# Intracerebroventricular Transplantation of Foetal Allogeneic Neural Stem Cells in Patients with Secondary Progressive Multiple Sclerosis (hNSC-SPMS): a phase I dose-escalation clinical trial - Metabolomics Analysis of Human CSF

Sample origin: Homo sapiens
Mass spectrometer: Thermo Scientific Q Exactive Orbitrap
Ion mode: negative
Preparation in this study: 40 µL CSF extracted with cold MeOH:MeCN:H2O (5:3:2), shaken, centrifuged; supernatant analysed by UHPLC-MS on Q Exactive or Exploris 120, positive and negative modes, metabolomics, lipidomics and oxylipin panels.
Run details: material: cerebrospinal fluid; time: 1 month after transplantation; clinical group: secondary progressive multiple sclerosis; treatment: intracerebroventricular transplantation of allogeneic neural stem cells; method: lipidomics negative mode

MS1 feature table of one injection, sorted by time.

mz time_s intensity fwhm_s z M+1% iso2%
201.9037 67 2.3e4 25 - - -
216.1138 67 2.2e4 61 - - -
202.9028 67 2.2e4 15 - - -
301.1441 67 1.9e4 4 - - -
238.9570 67 1.9e4 8 - - -
355.0005 67 1.8e4 5 - - -
173.0922 67 1.6e4 7 - - -
157.0609 67 1.5e4 38 - - -
155.0605 67 1.0e4 7 - - -
146.0236 67 9.5e3 6 - - -
223.6774 68 5.4e4 3 - - -
206.9961 68 5.1e4 8 - - -
171.1017 68 4.3e4 24 - - -
204.0259 68 4.1e4 51 - - -
224.6718 68 3.5e4 3 - - -
265.1557 68 2.3e4 14 - - -
210.1129 68 2.2e4 20 - - -
133.0396 68 2.2e4 45 - - -
156.0657 68 2.1e4 15 - - -
201.3223 68 2.1e4 5 - - -
222.3180 68 1.7e4 5 - - -
223.1196 68 6.6e4 4 - - -
323.0472 68 3.5e4 5 - - -
235.9784 68 3.3e4 39 - - -
201.0614 68 3.2e4 71 - - -
174.0011 68 1.9e4 42 - - -
202.1078 68 1.9e4 12 - - -
281.1510 68 1.7e4 8 - - -
299.0510 68 1.6e4 5 - - -
206.9057 68 1.3e4 31 - - -
172.1413 68 1.2e4 6 - - -
129.0909 68 1.2e4 4 - - -
150.0662 69 1.1e5 9 - - -
153.1023 69 1.1e5 61 - - -
209.1289 69 7.8e4 117 - - -
211.1084 69 6.4e4 112 - - -
224.1402 69 4.9e4 117 - - -
152.0819 69 3.5e4 45 - - -
261.1356 69 2.2e4 18 - - -
206.1292 69 2.1e4 58 - - -
185.1285 69 1.6e4 3 - - -
178.0867 69 1.6e4 17 - - -
200.7271 69 1.4e4 2 - - -
142.0399 69 1.2e4 4 - - -
189.9785 69 1.1e4 4 - - -
183.1132 69 1.1e5 109 - - -
203.0289 69 7.1e4 76 - - -
222.9369 69 5.1e4 6 - - -
146.9649 69 4.7e4 19 - - -
250.1196 69 3.2e4 47 - - -
300.0442 69 2.1e4 6 - - -
237.1361 69 2.0e4 8 - - -
297.2437 69 1.9e4 9 - - -
194.0814 69 1.4e4 11 - - -
128.0705 69 8.7e3 2 - - -
176.9593 70 1.3e4 4 - - -
275.1145 70 2.8e4 35 - - -
223.1076 70 2.0e4 11 - - -
179.1179 70 1.8e4 13 - - -
245.1404 70 1.5e4 4 - - -
189.1239 70 1.4e4 12 - - -
240.1358 70 1.3e4 7 - - -
154.1056 70 1.2e4 17 - - -
251.1507 70 1.1e4 9 - - -
145.0607 70 1.0e4 4 - - -
131.0350 70 9.9e3 4 - - -
151.0602 70 9.7e3 3 - - -
238.9899 70 2.3e4 17 - - -
175.0614 70 1.5e4 4 - - -
195.0772 70 1.4e4 9 - - -
241.1197 70 1.0e4 5 - - -
198.9050 70 1.0e4 12 - - -
508.1216 70 9.0e3 4 - - -
159.1015 70 7.8e3 2 - - -
136.0756 70 7.2e3 2 - - -
143.0451 71 7.7e4 61 - - -
174.9916 71 4.3e4 55 - - -
253.1555 71 2.3e4 59 - - -
274.1564 71 1.9e4 9 - - -
243.1355 71 1.5e4 3 - - -
320.1978 71 1.4e4 3 - - -
184.1081 71 1.3e4 14 - - -
136.0393 71 1.0e4 12 - - -
170.0715 71 9.9e3 3 - - -
224.3795 71 2.6e4 6 - - -
235.1199 71 2.3e4 13 - - -
212.0750 71 1.9e4 4 - - -
271.1659 71 1.3e4 5 - - -
240.8702 71 1.3e4 5 - - -
281.2492 71 1.1e4 5 - - -
238.6767 71 3.7e4 3 - - -
227.1651 71 3.1e4 83 - - -
301.0056 72 2.6e4 8 - - -
341.2077 72 1.1e4 2 - - -
411.2387 72 9.2e3 3 - - -
237.0435 72 1.7e4 4 - - -
201.0775 72 1.6e4 2 - - -
306.1822 72 1.6e4 10 - - -
258.1358 72 1.3e4 6 - - -
134.0599 72 1.3e4 35 - - -
